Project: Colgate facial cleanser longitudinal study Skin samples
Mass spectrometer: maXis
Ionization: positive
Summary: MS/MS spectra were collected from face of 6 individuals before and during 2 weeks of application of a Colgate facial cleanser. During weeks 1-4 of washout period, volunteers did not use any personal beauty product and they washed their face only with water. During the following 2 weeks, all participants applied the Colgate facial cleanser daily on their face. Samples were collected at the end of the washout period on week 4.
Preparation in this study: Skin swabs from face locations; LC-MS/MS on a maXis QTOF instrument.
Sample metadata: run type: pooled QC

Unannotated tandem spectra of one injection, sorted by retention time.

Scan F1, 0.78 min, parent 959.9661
peaks = {306.371: 16, 321.165: 7, 333.984: 7, 345.945: 7, 469.923: 9, 476.053: 6, 525.978: 7, 545.971: 6, 546.950: 11, 638.038: 7, 659.685: 7, 677.961: 3, 707.469: 6, 713.928: 6, 731.080: 6, 738.301: 4, 826.003: 8, 826.977: 10, 872.039: 3, 883.991: 5, 902.015: 5, 941.473: 5, 942.948: 5, 954.580: 2, 956.019: 3, 958.000: 31, 958.344: 2, 959.962: 100}

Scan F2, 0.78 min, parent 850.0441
peaks = {411.936: 7, 500.999: 5, 544.969: 4, 563.977: 6, 656.984: 5, 675.989: 15, 808.001: 100, 809.002: 21, 850.048: 29}

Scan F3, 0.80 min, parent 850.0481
peaks = {319.936: 9, 451.951: 5, 543.966: 4, 675.982: 21, 677.009: 4, 807.997: 100, 808.998: 18, 850.046: 41}

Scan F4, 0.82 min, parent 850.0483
peaks = {563.971: 6, 675.987: 16, 807.995: 100, 809.006: 17, 850.046: 52}

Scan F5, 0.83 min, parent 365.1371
peaks = {297.171: 10, 311.895: 14, 315.192: 10, 359.240: 10, 363.183: 6, 363.304: 16, 365.140: 100}

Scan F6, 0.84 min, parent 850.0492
peaks = {245.934: 4, 319.925: 4, 451.957: 5, 543.962: 6, 563.960: 5, 635.960: 7, 655.980: 4, 675.985: 18, 807.995: 100, 809.008: 22, 850.041: 32}

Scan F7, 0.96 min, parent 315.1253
peaks = {149.062: 100, 233.067: 5, 275.193: 16, 305.062: 6}

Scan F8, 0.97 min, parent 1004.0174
peaks = {204.980: 6, 295.194: 6, 306.878: 9, 496.039: 4, 497.326: 4, 519.367: 4, 677.957: 4, 922.011: 5, 922.055: 9, 923.020: 6, 931.971: 5, 943.989: 100, 944.997: 34, 946.002: 9}

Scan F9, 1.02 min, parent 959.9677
peaks = {176.975: 29, 235.985: 16, 239.117: 25, 262.989: 13, 345.237: 24, 424.464: 25, 471.954: 15, 482.783: 12, 493.288: 20, 509.918: 16, 561.974: 8, 565.971: 29, 566.943: 18, 584.960: 13, 696.141: 7, 714.956: 18, 716.538: 11, 722.256: 12, 790.001: 24, 827.971: 14, 844.001: 18, 902.005: 19, 922.004: 13, 925.442: 19, 958.002: 100}

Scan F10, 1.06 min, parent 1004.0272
peaks = {83.018: 5, 84.917: 6, 181.080: 5, 341.972: 5, 380.804: 5, 657.952: 4, 717.945: 4, 922.010: 6, 943.987: 100, 945.001: 19}

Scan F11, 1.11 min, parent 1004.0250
peaks = {248.926: 5, 279.154: 5, 510.163: 5, 677.968: 4, 893.638: 5, 902.003: 5, 925.264: 5, 943.912: 6, 943.987: 100, 944.076: 6, 944.981: 20, 945.029: 13, 946.010: 8}

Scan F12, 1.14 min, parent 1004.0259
peaks = {84.082: 14, 270.038: 5, 311.184: 6, 325.253: 7, 332.220: 5, 340.926: 6, 451.913: 5, 507.374: 5, 510.280: 4, 562.960: 6, 678.015: 4, 943.993: 100, 945.004: 15, 945.957: 8, 946.006: 7, 946.063: 7, 1001.948: 5}

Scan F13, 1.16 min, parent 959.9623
peaks = {202.078: 12, 333.227: 20, 335.888: 15, 355.159: 10, 361.009: 16, 467.939: 13, 480.972: 13, 530.900: 16, 565.939: 22, 566.979: 15, 624.324: 10, 675.969: 10, 713.940: 8, 745.962: 21, 782.939: 9, 825.932: 16, 825.976: 7, 853.526: 6, 874.989: 8, 901.979: 6, 902.048: 14, 926.001: 10, 945.788: 5, 957.985: 100, 959.959: 45}

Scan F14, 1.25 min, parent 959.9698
peaks = {321.928: 21, 483.083: 12, 498.988: 21, 510.395: 10, 544.980: 12, 557.323: 17, 565.958: 12, 568.049: 21, 581.964: 18, 583.985: 10, 637.680: 5, 657.959: 11, 677.955: 6, 678.113: 9, 691.987: 22, 713.945: 15, 779.151: 8, 815.964: 17, 825.955: 14, 826.944: 14, 899.451: 12, 901.998: 9, 957.989: 41, 959.973: 100}

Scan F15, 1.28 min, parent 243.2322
peaks = {125.098: 26, 151.020: 19, 166.210: 4, 183.099: 37, 207.125: 22, 224.211: 11, 226.177: 12, 227.129: 19, 229.114: 13, 234.060: 24, 243.235: 100}

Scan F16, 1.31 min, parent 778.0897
peaks = {234.961: 10, 274.972: 7, 283.152: 6, 312.184: 7, 313.198: 5, 314.914: 6, 315.181: 8, 316.923: 5, 321.211: 9, 335.990: 8, 347.988: 10, 357.940: 8, 358.928: 7, 429.950: 19, 433.096: 11, 449.949: 12, 451.963: 6, 460.002: 6, 469.947: 5, 481.186: 9, 484.803: 8, 525.407: 6, 541.412: 5, 541.988: 15, 581.958: 6, 693.987: 100, 694.987: 7, 736.033: 11}

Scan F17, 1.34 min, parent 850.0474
peaks = {245.941: 10, 248.921: 5, 297.932: 4, 543.964: 5, 563.978: 6, 655.978: 4, 675.987: 16, 808.003: 100, 809.012: 21, 809.997: 5, 850.046: 58}

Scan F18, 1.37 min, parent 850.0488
peaks = {319.932: 7, 411.942: 4, 451.957: 5, 523.966: 4, 543.951: 5, 563.959: 4, 583.978: 7, 675.981: 9, 807.997: 100, 809.012: 18, 810.018: 5, 850.039: 31}

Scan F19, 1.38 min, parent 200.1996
peaks = {114.925: 11, 135.115: 12, 181.157: 13, 200.199: 100}

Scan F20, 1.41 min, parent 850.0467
peaks = {237.951: 4, 299.928: 7, 451.957: 4, 543.969: 7, 563.974: 7, 675.981: 20, 808.001: 100, 808.997: 31, 850.047: 56}

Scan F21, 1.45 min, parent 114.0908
peaks = {90.945: 9, 114.092: 100}

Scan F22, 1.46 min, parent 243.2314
peaks = {95.091: 34, 145.104: 31, 196.973: 16, 205.202: 29, 225.175: 9, 241.102: 23, 243.234: 100}

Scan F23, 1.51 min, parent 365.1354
peaks = {214.027: 14, 233.067: 15, 237.155: 16, 297.175: 19, 303.223: 5, 305.265: 19, 326.007: 11, 337.154: 9, 342.173: 11, 347.186: 12, 355.215: 15, 365.139: 100}

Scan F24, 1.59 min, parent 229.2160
peaks = {85.105: 14, 103.073: 11, 107.089: 9, 114.092: 15, 125.957: 12, 148.018: 14, 149.059: 5, 155.106: 11, 158.072: 9, 168.981: 12, 186.956: 9, 193.197: 5, 195.127: 8, 204.970: 13, 210.188: 8, 211.190: 7, 229.213: 100}

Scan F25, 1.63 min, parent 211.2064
peaks = {95.081: 33, 135.116: 26, 136.113: 30, 149.061: 100, 194.101: 23, 211.207: 29}

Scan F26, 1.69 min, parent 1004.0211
peaks = {233.900: 6, 300.849: 4, 405.030: 5, 489.898: 5, 506.368: 4, 657.948: 4, 730.032: 5, 860.115: 5, 922.021: 10, 943.872: 8, 943.988: 100, 944.491: 6, 944.900: 5, 945.002: 43, 946.000: 6, 966.467: 6}

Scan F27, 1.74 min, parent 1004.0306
peaks = {83.063: 7, 86.063: 7, 311.185: 7, 416.959: 8, 504.259: 5, 570.973: 7, 635.982: 4, 654.837: 5, 682.371: 7, 733.934: 6, 789.983: 6, 790.990: 6, 920.010: 7, 922.025: 9, 930.278: 5, 943.995: 100, 944.984: 16, 945.996: 4}

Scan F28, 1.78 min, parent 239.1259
peaks = {81.070: 73, 96.089: 100, 109.101: 62, 163.070: 63, 195.006: 56, 217.072: 27, 223.158: 80}

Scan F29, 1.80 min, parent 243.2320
peaks = {151.077: 65, 184.023: 69, 205.194: 44, 225.148: 26, 225.229: 100, 231.083: 86}

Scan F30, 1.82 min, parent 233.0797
peaks = {120.979: 84, 179.109: 57, 187.062: 100}

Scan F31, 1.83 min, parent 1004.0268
peaks = {267.173: 9, 285.100: 6, 399.180: 7, 456.241: 8, 494.046: 7, 566.329: 6, 569.750: 5, 617.834: 6, 649.411: 8, 755.391: 6, 771.493: 5, 787.543: 5, 901.977: 9, 921.983: 5, 943.989: 100, 944.976: 26, 945.984: 15, 946.971: 6, 950.005: 6}

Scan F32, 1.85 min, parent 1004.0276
peaks = {83.010: 11, 173.038: 5, 463.944: 5, 495.883: 5, 521.180: 7, 676.532: 4, 709.080: 8, 721.057: 5, 902.027: 5, 911.934: 5, 917.411: 4, 922.011: 10, 943.993: 100, 944.996: 28, 945.631: 5, 946.003: 5, 1000.926: 7}

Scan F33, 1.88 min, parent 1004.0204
peaks = {267.803: 5, 311.191: 8, 509.898: 6, 644.152: 5, 760.910: 8, 922.998: 9, 943.998: 100, 944.996: 29, 945.352: 5, 946.049: 6}

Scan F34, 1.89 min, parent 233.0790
peaks = {163.029: 14, 189.041: 8, 199.134: 11, 206.974: 18, 215.089: 20, 233.080: 100}

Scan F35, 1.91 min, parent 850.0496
peaks = {248.920: 4, 543.950: 7, 543.980: 5, 563.970: 6, 675.985: 12, 808.003: 100, 809.004: 11, 850.049: 37}

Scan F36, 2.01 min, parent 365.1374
peaks = {107.084: 13, 117.090: 14, 142.948: 10, 275.165: 13, 304.235: 13, 319.159: 15, 340.228: 9, 349.198: 7, 363.229: 16, 363.290: 14, 365.135: 100}

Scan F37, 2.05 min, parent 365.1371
peaks = {99.120: 99, 207.053: 100, 247.090: 44, 287.191: 99, 319.163: 65, 363.260: 99}

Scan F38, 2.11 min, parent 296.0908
peaks = {141.089: 8, 149.123: 8, 153.094: 10, 169.087: 8, 175.033: 7, 202.976: 6, 226.030: 7, 236.071: 19, 237.071: 5, 239.236: 12, 240.134: 5, 251.229: 4, 268.062: 9, 275.258: 16, 279.051: 7, 279.196: 9, 296.092: 100}

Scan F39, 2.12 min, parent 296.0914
peaks = {167.147: 8, 168.085: 13, 180.073: 12, 183.110: 12, 217.191: 10, 221.231: 9, 237.066: 14, 237.221: 10, 238.232: 8, 239.232: 13, 251.173: 11, 254.069: 12, 257.244: 7, 268.108: 10, 285.167: 11, 291.111: 6, 294.133: 8, 296.094: 100}

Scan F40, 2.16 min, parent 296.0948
peaks = {95.082: 33, 140.064: 61, 178.020: 24, 185.148: 100, 193.125: 40, 196.075: 66, 198.876: 64, 200.074: 79, 209.088: 74, 235.124: 60, 237.154: 70, 237.224: 77, 240.305: 32, 247.250: 86, 255.235: 46, 257.251: 70, 268.058: 42, 275.264: 85}

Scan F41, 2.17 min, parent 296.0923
peaks = {97.108: 15, 111.112: 8, 135.119: 10, 137.095: 10, 163.145: 10, 173.152: 8, 191.101: 9, 218.168: 14, 237.226: 17, 238.227: 22, 239.229: 10, 240.068: 13, 255.227: 19, 257.135: 6, 257.247: 23, 257.709: 8, 268.061: 16, 268.089: 13, 273.999: 10, 276.156: 7, 296.092: 100}

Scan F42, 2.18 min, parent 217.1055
peaks = {109.103: 37, 154.996: 23, 174.088: 33, 193.020: 14, 217.102: 100}

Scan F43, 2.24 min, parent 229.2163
peaks = {89.056: 10, 106.034: 4, 116.111: 12, 145.120: 11, 150.064: 14, 159.139: 16, 163.938: 11, 181.947: 14, 192.115: 14, 211.099: 15, 211.123: 11, 219.907: 9, 229.219: 100}

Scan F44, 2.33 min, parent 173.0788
peaks = {125.981: 20, 150.010: 4, 155.076: 24, 173.076: 100}

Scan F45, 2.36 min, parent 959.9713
peaks = {129.057: 25, 256.965: 9, 267.996: 16, 293.169: 15, 314.029: 14, 408.868: 16, 427.020: 16, 451.188: 14, 476.006: 14, 486.085: 5, 489.723: 5, 489.914: 15, 565.965: 13, 657.971: 10, 690.285: 9, 713.945: 22, 714.955: 9, 754.142: 7, 758.352: 9, 770.004: 13, 824.394: 5, 881.155: 15, 957.994: 100, 959.977: 18}

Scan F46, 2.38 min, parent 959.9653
peaks = {182.065: 22, 291.198: 21, 314.824: 18, 319.934: 7, 380.787: 17, 436.955: 12, 438.972: 13, 480.479: 13, 545.993: 4, 546.945: 13, 562.934: 19, 565.958: 21, 593.803: 7, 621.127: 11, 621.941: 16, 657.967: 22, 692.003: 9, 704.601: 13, 789.983: 15, 815.580: 15, 825.970: 20, 902.029: 11, 917.026: 15, 939.623: 12, 940.997: 9, 957.985: 100, 959.955: 36}

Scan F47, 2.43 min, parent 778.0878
peaks = {248.938: 18, 279.093: 16, 289.944: 23, 310.976: 33, 311.187: 41, 318.938: 29, 322.057: 21, 323.047: 22, 357.961: 19, 367.003: 25, 400.970: 32, 409.936: 22, 430.908: 25, 432.126: 16, 449.977: 23, 481.902: 22, 555.434: 22, 561.945: 43, 605.049: 18, 621.309: 18, 693.165: 19, 693.991: 100, 694.982: 26, 695.995: 16, 702.822: 18, 736.052: 42, 737.040: 21, 778.091: 78}

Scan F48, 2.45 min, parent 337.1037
peaks = {125.135: 14, 149.098: 16, 165.094: 15, 181.084: 14, 205.198: 16, 217.200: 12, 308.026: 26, 314.209: 14, 335.045: 10, 335.190: 10, 335.223: 12, 337.105: 100}

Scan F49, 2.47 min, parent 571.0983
peaks = {293.014: 14, 301.074: 100, 302.077: 17}

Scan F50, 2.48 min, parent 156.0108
peaks = {80.048: 15, 92.050: 50, 93.057: 39, 108.044: 100, 108.860: 5}

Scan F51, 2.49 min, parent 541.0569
peaks = {156.011: 20, 271.031: 100, 272.032: 11, 273.027: 9}
